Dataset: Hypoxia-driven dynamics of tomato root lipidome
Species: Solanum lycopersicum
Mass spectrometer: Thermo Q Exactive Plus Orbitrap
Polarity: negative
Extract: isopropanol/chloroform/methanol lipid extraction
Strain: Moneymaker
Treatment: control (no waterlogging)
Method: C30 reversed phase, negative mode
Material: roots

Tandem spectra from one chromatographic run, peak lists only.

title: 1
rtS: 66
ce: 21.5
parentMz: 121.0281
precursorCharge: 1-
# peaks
71.0650 14
71.0692 6
121.0281 999

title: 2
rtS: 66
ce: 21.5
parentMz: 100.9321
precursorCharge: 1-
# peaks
69.9826 63
69.9869 47
100.9321 999

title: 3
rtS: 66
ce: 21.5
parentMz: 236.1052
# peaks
99.9243 9
192.1153 15
218.0947 6
221.1500 15
236.1050 999

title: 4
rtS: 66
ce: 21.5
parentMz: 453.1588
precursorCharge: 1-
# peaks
76.1028 23
100.1190 21
100.9320 181
112.9839 106
115.9192 318
158.9744 999
221.9961 26
398.9089 33

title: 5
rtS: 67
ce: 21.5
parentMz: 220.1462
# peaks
69.0331 31
71.0487 65
121.0278 35
134.0361 36
147.0076 13
149.0960 30
177.0911 49
177.1045 6
187.8884 5
188.8869 11
207.1395 5
220.1464 999

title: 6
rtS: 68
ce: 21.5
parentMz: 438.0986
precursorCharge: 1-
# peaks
69.0595 142
69.0637 215
99.9244 222
100.9321 216
115.9193 460
116.9272 185
144.9222 788
171.9458 94
314.0980 26
320.0726 41
358.0876 193
393.0485 26
393.1013 999

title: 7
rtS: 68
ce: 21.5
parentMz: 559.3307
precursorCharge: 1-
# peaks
265.1477 999

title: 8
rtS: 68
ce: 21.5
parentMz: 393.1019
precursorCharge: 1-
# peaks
99.9242 43
100.9246 13
100.9325 8
115.9193 10
116.9271 43
117.9272 5
171.9144 6
171.9459 125
172.9538 12
249.2503 5
274.8463 6
320.0720 37
321.0753 9
336.0302 22
337.0378 6
375.0902 19
393.1010 999

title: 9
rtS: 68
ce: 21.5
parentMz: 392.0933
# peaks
67.8983 41
99.9242 999
112.9845 49
114.8983 39
115.9194 107
116.9269 385
127.9559 80
128.0339 172
142.9425 68
161.9166 38
171.9461 273
295.0997 42
320.0715 227
369.8700 39
392.0927 218

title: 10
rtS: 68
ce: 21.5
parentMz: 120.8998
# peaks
69.3347 999
69.3388 153
80.3049 61
91.5431 58
93.0593 55
97.2657 84

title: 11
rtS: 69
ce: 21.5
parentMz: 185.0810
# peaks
51.0793 44
52.0025 56
69.9754 75
69.9790 542
86.9758 50
97.9301 52
136.0866 48
141.0909 510
156.8929 66
185.0811 999

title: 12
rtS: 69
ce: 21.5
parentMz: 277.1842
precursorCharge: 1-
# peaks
79.9569 16
277.1841 999
